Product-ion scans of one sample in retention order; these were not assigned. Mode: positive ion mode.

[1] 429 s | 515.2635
104.107|5
184.072|9
487.266|7
515.263|100

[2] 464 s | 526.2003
105.033|5
117.069|9
238.122|53
239.122|4
260.103|11
282.079|4
292.095|100
293.100|5

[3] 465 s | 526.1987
105.033|7
117.069|10
122.059|4
238.123|42
239.125|7
260.105|19
292.094|100
293.098|10

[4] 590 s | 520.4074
449.271|50
462.243|35
463.246|32
493.261|74
520.411|100

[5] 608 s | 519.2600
479.307|10
519.259|100

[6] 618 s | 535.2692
436.255|4
437.272|5
447.217|6
449.232|4
463.282|5
477.256|4
496.293|10
507.275|16
508.271|7
509.288|4
535.268|100

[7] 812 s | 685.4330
685.433|100

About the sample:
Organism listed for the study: Homo sapiens
MS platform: maXis
Study: Mattress Dust
Keywords: asthma
